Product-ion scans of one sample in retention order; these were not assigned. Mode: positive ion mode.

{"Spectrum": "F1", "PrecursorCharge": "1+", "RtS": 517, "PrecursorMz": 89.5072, "peaks": [[87.0046, 100], [77.9994, 21]]}

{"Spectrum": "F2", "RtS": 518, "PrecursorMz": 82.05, "peaks": [[82.0531, 100], [82.0486, 35], [80.0503, 3]]}

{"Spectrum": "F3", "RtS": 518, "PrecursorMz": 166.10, "peaks": [[124.0871, 100], [166.0973, 53], [142.9669, 12], [115.9640, 7], [84.0449, 7], [138.0805, 6], [125.0709, 6], [123.0917, 5], [151.0751, 4], [148.0864, 3], [125.0820, 2], [149.0818, 2], [139.1232, 1], [83.0609, 1], [125.0907, 1], [149.1076, 1], [88.8620, 1], [80.0915, 1], [121.1204, 1]]}

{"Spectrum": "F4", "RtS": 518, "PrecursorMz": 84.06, "peaks": [[84.0450, 100], [84.0643, 26], [84.0563, 19], [84.0813, 3]]}

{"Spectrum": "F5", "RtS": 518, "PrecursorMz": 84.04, "peaks": [[84.0450, 100], [84.0643, 23], [84.0563, 22], [84.0812, 4]]}

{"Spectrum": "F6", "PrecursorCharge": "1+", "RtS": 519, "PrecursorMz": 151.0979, "peaks": [[151.0977, 100], [111.0794, 68], [110.0716, 43], [124.0871, 15], [109.0764, 9], [107.0858, 9], [134.0712, 8], [84.0561, 5], [83.0609, 5], [109.0648, 4], [93.0701, 3], [93.0453, 2], [82.0656, 2], [133.1011, 2], [123.0440, 2], [123.0802, 2], [109.1014, 2], [95.0859, 2], [81.0702, 1], [95.0499, 1], [108.0559, 1], [123.1169, 1]]}

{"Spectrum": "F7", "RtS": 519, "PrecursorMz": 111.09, "peaks": [[111.0920, 100], [88.0048, 37], [97.0099, 14], [94.0656, 4], [93.0703, 2], [84.0813, 1], [83.0607, 1], [78.9995, 1], [96.0560, 1], [96.0686, 1], [91.0545, 1]]}

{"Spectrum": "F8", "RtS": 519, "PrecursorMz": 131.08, "peaks": [[88.0047, 100], [85.0765, 41], [97.0100, 33], [115.9645, 14], [87.0046, 9], [113.9642, 5], [77.9992, 4], [131.0820, 4], [89.9410, 3], [107.9506, 3], [98.0475, 3], [86.0434, 2], [121.9659, 2]]}

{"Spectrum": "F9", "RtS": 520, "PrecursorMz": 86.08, "peaks": [[86.0799, 100], [86.0606, 67], [86.0845, 62], [86.0436, 44], [86.0969, 39], [86.0735, 16], [85.0767, 14]]}

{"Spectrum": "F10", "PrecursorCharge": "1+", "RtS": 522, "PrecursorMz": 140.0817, "peaks": [[98.0717, 100], [122.0714, 46], [140.0817, 40], [99.0557, 16], [116.9721, 15], [97.0763, 9], [123.0919, 9], [99.0920, 7], [123.0556, 5], [81.0452, 5], [82.0656, 4], [95.0606, 3], [83.0244, 3], [98.0967, 3], [112.0870, 1], [111.0920, 1], [83.0609, 1]]}

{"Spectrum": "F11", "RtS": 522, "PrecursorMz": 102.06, "peaks": [[84.0812, 100]]}

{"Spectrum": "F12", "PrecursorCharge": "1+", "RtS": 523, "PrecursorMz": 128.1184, "peaks": [[111.0920, 100], [85.0766, 31], [128.1183, 17], [86.0605, 4], [85.0401, 3], [84.0562, 2], [100.0873, 2], [84.0814, 2], [86.0720, 2], [83.0611, 1], [83.0862, 1], [94.0655, 1], [86.0970, 1], [87.0921, 1], [110.0715, 1], [111.0556, 1]]}

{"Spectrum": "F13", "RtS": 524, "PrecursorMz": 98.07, "peaks": [[98.0718, 100], [87.0046, 21], [81.0453, 15], [77.9994, 4], [90.9482, 2], [96.0100, 2]]}

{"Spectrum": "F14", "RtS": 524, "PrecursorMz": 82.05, "peaks": [[82.0532, 100], [82.0657, 99], [82.0486, 61], [81.0453, 32]]}

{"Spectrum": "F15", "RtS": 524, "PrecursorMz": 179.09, "peaks": [[137.0822, 100], [179.0927, 18], [95.0608, 18], [138.1027, 4], [136.0868, 4], [161.0823, 4], [97.0765, 3], [110.0715, 3], [120.0555, 3], [162.1026, 3], [83.0614, 1], [111.0920, 1]]}

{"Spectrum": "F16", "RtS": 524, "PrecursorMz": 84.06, "peaks": [[84.0450, 100], [84.0643, 32], [84.0563, 32], [84.0812, 6]]}

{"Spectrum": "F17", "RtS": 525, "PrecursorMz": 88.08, "peaks": [[88.0762, 100], [86.0070, 13]]}

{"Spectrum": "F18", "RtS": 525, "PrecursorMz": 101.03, "peaks": [[83.0498, 100], [84.0814, 54], [84.0688, 27]]}

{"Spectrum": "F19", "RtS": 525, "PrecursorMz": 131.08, "peaks": [[85.0766, 100], [88.0047, 42], [97.0100, 7], [98.0480, 5], [89.9403, 5], [115.9649, 5], [131.0819, 3], [121.9661, 3], [118.1546, 3]]}

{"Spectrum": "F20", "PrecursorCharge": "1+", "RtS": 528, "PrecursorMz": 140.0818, "peaks": [[98.0717, 100], [122.0714, 47], [140.0817, 46], [99.0558, 17], [116.9721, 15], [123.0918, 14], [97.0765, 13], [99.0920, 7], [82.0658, 6], [123.0551, 5], [111.0921, 5], [81.0453, 4], [98.0967, 4], [95.0607, 3], [112.0869, 3], [85.0766, 1], [84.0449, 1], [96.0813, 1], [100.0631, 1]]}

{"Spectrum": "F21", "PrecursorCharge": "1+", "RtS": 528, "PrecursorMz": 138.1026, "peaks": [[138.1025, 100], [97.0764, 35], [121.0762, 29], [95.0608, 17], [83.0609, 9], [111.0921, 8], [96.0563, 8], [80.0500, 7], [94.0653, 6], [82.0656, 6], [98.0842, 4], [110.0713, 4], [96.0814, 4], [97.0401, 2], [81.0451, 2], [120.0555, 2], [114.9593, 2], [84.0814, 1], [82.0532, 1], [84.0560, 1], [111.0556, 1], [96.0689, 1]]}

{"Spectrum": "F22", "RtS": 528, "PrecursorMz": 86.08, "peaks": [[86.0799, 100], [82.1078, 2]]}

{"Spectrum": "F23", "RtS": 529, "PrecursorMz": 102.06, "peaks": [[84.0814, 100], [84.0529, 32], [102.0566, 20]]}

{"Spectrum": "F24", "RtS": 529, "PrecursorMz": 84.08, "peaks": [[84.0449, 100], [84.0562, 42], [84.0643, 38], [84.0813, 8]]}

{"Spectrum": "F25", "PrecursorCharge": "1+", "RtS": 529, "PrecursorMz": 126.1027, "peaks": [[126.1027, 100], [109.0763, 39], [85.0766, 27], [84.0561, 11], [82.0657, 10], [86.0843, 9], [84.0813, 7], [83.0609, 7], [96.0810, 5], [98.0717, 3], [99.0923, 3], [84.0689, 2], [81.0453, 2], [112.0634, 1], [97.0764, 1], [111.0794, 1], [85.0400, 1], [92.0496, 1], [80.0500, 1], [84.9459, 1], [95.0607, 1]]}

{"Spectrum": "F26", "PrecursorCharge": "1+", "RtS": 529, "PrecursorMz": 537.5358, "peaks": [[282.2788, 100], [281.2948, 23], [299.3052, 14]]}

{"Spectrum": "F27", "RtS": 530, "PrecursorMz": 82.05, "peaks": [[82.0532, 100], [82.0486, 64], [80.0582, 2]]}

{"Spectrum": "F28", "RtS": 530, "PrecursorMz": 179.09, "peaks": [[137.0822, 100], [179.0928, 20], [95.0608, 17], [136.0868, 3], [161.0826, 3], [120.0559, 3], [138.1021, 3], [162.1024, 3], [110.0716, 3]]}

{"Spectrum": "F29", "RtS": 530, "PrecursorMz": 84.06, "peaks": [[84.0449, 100], [84.0643, 47], [84.0563, 46], [84.0813, 9]]}

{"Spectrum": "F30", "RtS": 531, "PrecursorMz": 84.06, "peaks": [[84.0450, 100], [84.0562, 46], [84.0643, 29], [84.0812, 7]]}

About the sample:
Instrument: Q Exactive
Material: mixture of 137 standard compounds
Method: Q Exactive
Run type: standard
Dose: 100 nM
Study: 137 Standarts QE No Background
Tags: Calibration Curve, 137 Standards
